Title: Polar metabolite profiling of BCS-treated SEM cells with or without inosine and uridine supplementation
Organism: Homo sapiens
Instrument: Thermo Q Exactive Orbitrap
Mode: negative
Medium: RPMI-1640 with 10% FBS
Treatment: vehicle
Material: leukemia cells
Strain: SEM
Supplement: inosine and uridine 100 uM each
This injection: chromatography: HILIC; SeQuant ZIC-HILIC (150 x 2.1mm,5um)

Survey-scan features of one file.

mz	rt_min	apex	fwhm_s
339.200	1.84	4.4e6	25
325.184	1.86	1.6e7	24
255.233	1.86	1.1e7	25
283.264	1.86	7.6e6	23
846.592	1.88	1.7e6	62
227.202	1.92	1.4e7	24
226.018	1.97	1.6e8	23
153.998	1.97	1.1e8	23
248.080	1.97	3.5e7	17
242.013	1.97	3.0e7	24
311.169	1.97	3.0e7	24
297.153	1.97	1.5e7	24
735.175	1.97	6.8e6	17
885.554	1.97	4.7e6	29
788.549	1.97	4.6e6	24
379.032	1.97	4.1e6	23
423.026	1.97	3.9e6	23
749.192	1.97	3.9e6	21
721.159	1.97	3.3e6	20
249.078	1.97	3.1e6	9
275.979	1.97	3.0e6	23
265.148	1.97	2.8e6	26
423.020	1.97	2.3e6	28
379.027	1.97	1.9e6	29
256.236	1.97	1.8e6	31
244.009	1.97	1.7e6	15
426.987	1.97	1.6e6	11
847.005	1.99	6.3e7	22
454.968	1.99	7.9e6	20
241.073	1.99	6.9e6	14
265.029	1.99	5.2e6	20
94.114	1.99	2.9e6	22
820.574	1.99	2.6e6	52
255.088	2.01	2.2e6	14
151.982	2.01	1.7e6	24
422.996	2.03	6.1e8	25
379.007	2.03	5.7e8	24
333.014	2.03	8.0e7	24
306.985	2.03	5.3e7	25
350.975	2.03	4.5e7	25
152.990	2.03	1.3e7	25
332.006	2.03	9.0e6	24
228.014	2.03	7.1e6	23
349.009	2.03	6.8e6	21
408.981	2.03	6.8e6	23
364.989	2.03	5.3e6	11
180.013	2.03	4.2e6	23
224.003	2.03	2.3e6	21
247.072	2.03	1.7e6	10
305.019	2.03	1.5e6	18
155.994	2.05	4.3e6	23
276.987	2.05	3.2e6	23
243.016	2.05	2.8e6	24
212.003	2.05	2.0e6	21
420.033	2.05	2.0e6	23
832.987	2.05	2.0e6	15
347.034	2.05	1.9e6	24
199.171	2.05	1.6e6	20
364.989	2.09	4.6e6	5
260.992	2.09	3.1e6	28
374.245	2.09	1.7e6	26
157.124	2.11	3.5e6	17
258.008	2.13	2.2e6	17
242.177	2.15	9.6e6	15
228.161	2.22	2.5e6	9
135.058	2.34	4.3e6	5
155.987	2.38	4.9e6	5
703.999	2.41	1.7e6	10
311.169	2.43	3.8e7	5
325.184	2.43	2.9e7	5
339.200	2.43	1.2e7	5
313.164	2.43	1.6e6	5
364.989	2.47	1.9e6	12
170.029	2.49	1.8e6	12
646.987	2.63	5.0e6	24
135.058	2.63	1.8e6	24
94.981	2.72	3.8e6	43
178.993	2.74	1.0e7	37
148.995	2.76	6.7e6	32
121.001	2.76	1.8e6	33
458.909	2.84	8.2e6	22
122.992	2.86	6.9e6	7
124.995	2.86	2.7e6	7
426.937	2.91	1.7e8	25
292.965	2.91	8.0e6	37
338.958	2.91	5.8e6	26
365.975	2.93	3.1e6	17
155.968	2.95	1.9e6	37
184.962	2.99	6.2e7	39
122.992	2.99	1.8e7	8
228.951	3.01	1.2e7	33
126.970	3.01	1.2e7	32
140.983	3.01	5.0e6	5
142.964	3.01	3.4e6	28
123.010	3.01	2.6e6	24
289.954	3.03	2.6e6	25
136.005	3.05	2.1e6	30
154.964	3.07	2.4e7	44
139.991	3.07	1.0e7	7
124.000	3.09	2.4e6	9
